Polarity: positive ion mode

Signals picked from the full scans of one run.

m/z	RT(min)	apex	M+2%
293.199	10.57	3.1e1	-
569.194	10.57	3.1e1	-
678.320	10.57	2.9e1	-
286.105	10.57	2.4e1	-
1044.926	10.57	2.3e1	-
1377.611	10.57	2.3e1	-
1042.939	10.57	2.1e1	-
668.303	10.57	2.1e1	-
1406.513	10.57	1.9e1	-
1042.422	10.57	1.7e1	-
674.273	10.57	1.5e1	-
659.313	10.58	7.6e1	-
1043.420	10.58	3.6e1	-
111.523	10.58	2.4e1	-
366.632	10.58	1.9e1	-
779.229	10.58	1.9e1	-
309.191	10.59	2.7e1	-
716.274	10.59	1.6e1	-
477.252	10.60	8.1e1	-
709.346	10.60	1.9e1	-
568.199	10.60	1.6e1	-
366.128	10.61	3.7e1	-
368.127	10.62	4.8e1	-
571.206	10.62	2.5e1	-
704.785	10.63	4.7e1	-
516.286	10.63	2.8e1	-
706.279	10.64	6.6e1	-
728.237	10.64	2.2e1	-
366.623	10.64	1.5e1	-
468.274	10.65	3.0e1	-
722.383	10.65	2.9e1	-
115.974	10.65	2.1e1	-
1152.532	10.65	4.3e1	-
715.271	10.65	3.7e1	-
569.209	10.65	2.9e1	-
478.261	10.66	3.7e1	-
367.634	10.66	3.2e1	-
1353.610	10.66	1.8e1	-
286.109	10.67	2.4e1	-
275.187	10.67	2.3e1	-
617.226	10.68	2.0e1	-
130.011	10.68	1.6e1	-
577.228	10.69	1.5e1	-
130.969	10.71	3.1e1	-
617.204	10.71	2.9e1	-
541.268	10.71	1.9e1	-
432.193	10.71	1.7e1	-
184.984	10.72	2.3e1	-
286.617	10.74	2.0e1	-
154.991	10.74	1.5e1	-
492.237	10.76	6.3e1	-
130.972	10.76	2.0e1	-
141.964	10.77	4.2e1	-
452.208	10.78	3.1e1	-
186.957	10.81	3.5e1	-
184.988	10.82	1.5e1	-
110.022	10.82	3.1e1	-
158.004	10.82	2.5e1	-
775.355	10.82	1.8e1	-
140.994	10.84	2.1e1	-
139.989	10.86	2.9e1	-
775.366	10.87	2.5e1	-
158.962	10.87	6.8e1	-
278.217	10.87	4.2e1	-
158.006	10.87	2.5e1	-
182.979	10.87	1.8e1	-
775.356	10.91	2.9e1	-
143.961	10.91	2.8e1	-
1046.460	10.92	1.6e1	-
158.964	10.93	6.4e1	-
578.233	10.94	3.4e1	-
348.122	10.94	1.9e1	-
140.995	10.94	1.5e1	-
351.132	10.95	2.3e1	-
1017.445	10.95	1.8e1	-
775.378	10.96	3.9e1	-
595.240	10.97	3.8e1	-
595.247	10.98	3.2e1	-
1016.455	10.98	2.8e1	-
792.391	10.98	1.8e1	-
141.965	10.98	4.7e1	-
139.989	10.98	3.0e1	-
186.956	10.98	2.4e1	-
701.321	11.00	1.9e1	-
128.955	11.04	2.8e1	-
130.012	11.04	1.7e1	-
317.197	11.04	1.5e1	-
184.982	11.07	2.6e1	-
701.328	11.07	2.4e1	-
115.968	11.07	2.4e1	-
130.971	11.09	2.3e1	-
505.224	11.11	7.0e1	-
494.292	11.11	3.2e1	-
527.208	11.12	4.7e1	-
558.136	11.12	3.1e1	-
130.013	11.12	1.5e1	-
111.524	11.13	2.5e1	-
506.240	11.13	2.2e1	-
527.198	11.15	5.3e1	-
158.004	11.15	2.9e1	-
128.953	11.15	2.7e1	-
334.232	11.17	6.2e1	-
291.181	11.18	4.9e1	-
241.884	11.18	2.1e1	-
488.226	11.19	1.5e1	-
487.215	11.20	3.7e1	-
337.260	11.21	5.7e1	-
158.963	11.24	5.6e1	-
542.291	11.24	4.2e1	-
130.015	11.24	1.5e1	-
186.959	11.25	3.3e1	-
543.285	11.25	1.7e1	-
480.263	11.26	3.0e1	-
1014.707	11.26	1.6e1	-
596.271	11.26	2.5e1	-
143.963	11.26	2.2e1	-
130.967	11.26	1.7e1	-
158.003	11.27	2.3e1	-
287.619	11.27	1.8e1	-
130.011	11.27	1.5e1	-
633.154	11.28	4.1e1	-
412.182	11.28	2.8e1	-
261.218	11.28	2.3e1	-
580.248	11.29	5.3e1	-
617.200	11.31	1.9e1	-
538.279	11.32	5.3e1	-
100.513	11.33	2.9e1	-
511.244	11.33	1.7e1	-
757.345	11.33	1.5e1	-
532.311	11.34	5.4e1	-
261.213	11.34	4.4e1	-
539.258	11.35	3.3e1	-
562.231	11.35	1.6e1	-
497.277	11.36	8.0e1	-
775.369	11.36	3.6e1	-
568.189	11.37	2.3e1	-
130.972	11.37	2.1e1	-
355.266	11.38	4.8e1	-
559.142	11.39	2.7e1	-
538.272	11.40	7.4e1	-
511.231	11.40	2.4e1	-
229.040	11.40	2.0e1	-
757.363	11.42	1.7e1	-
560.346	11.42	4.5e1	-
482.289	11.42	4.5e1	-
1051.526	11.42	2.8e1	-
229.045	11.43	4.2e1	-
560.138	11.43	2.5e1	-
184.983	11.43	2.3e1	-
443.159	11.43	1.8e1	-
575.190	11.43	1.5e1	-
1009.417	11.44	4.3e1	-
334.233	11.45	6.8e1	-
259.195	11.45	5.4e1	-
529.218	11.45	4.4e1	-
561.136	11.45	4.1e1	-
1011.444	11.45	3.9e1	-
500.250	11.46	5.0e1	-
558.132	11.46	4.8e1	-
481.267	11.46	3.4e1	-
1062.339	11.46	1.6e1	-
507.243	11.47	7.4e1	-
293.196	11.47	2.4e1	-
601.211	11.47	1.8e1	-
1067.385	11.47	1.7e1	-
955.495	11.48	7.0e1	-
336.245	11.48	6.7e1	-
956.486	11.48	4.1e1	-
559.138	11.48	3.4e1	-
1025.476	11.48	2.8e1	-
534.182	11.48	2.5e1	-
241.188	11.48	2.2e1	-
1033.387	11.48	1.5e1	-
1035.389	11.48	1.5e1	-
528.216	11.48	4.4e1	-
577.181	11.48	2.3e1	-
501.242	11.48	2.2e1	-
130.968	11.48	1.9e1	-
366.348	11.48	1.6e1	-
410.172	11.49	2.3e1	-
1010.405	11.49	2.1e1	-
473.137	11.49	2.0e1	-
113.021	11.49	1.6e1	-
412.187	11.50	7.0e1	-
526.235	11.50	2.6e1	-
1027.485	11.50	2.2e1	-
1024.506	11.51	6.3e1	-
287.621	11.51	4.1e1	-
502.302	11.51	2.0e1	-
392.167	11.51	1.5e1	-
1026.501	11.52	3.9e1	-
539.722	11.52	2.6e1	-
541.720	11.52	2.1e1	-
546.759	11.53	3.7e1	-
548.754	11.53	2.4e1	-
525.236	11.53	2.3e1	-
1080.444	11.53	2.3e1	-
289.610	11.53	1.6e1	-
1040.585	11.53	6.1e1	-
548.265	11.53	3.4e1	-
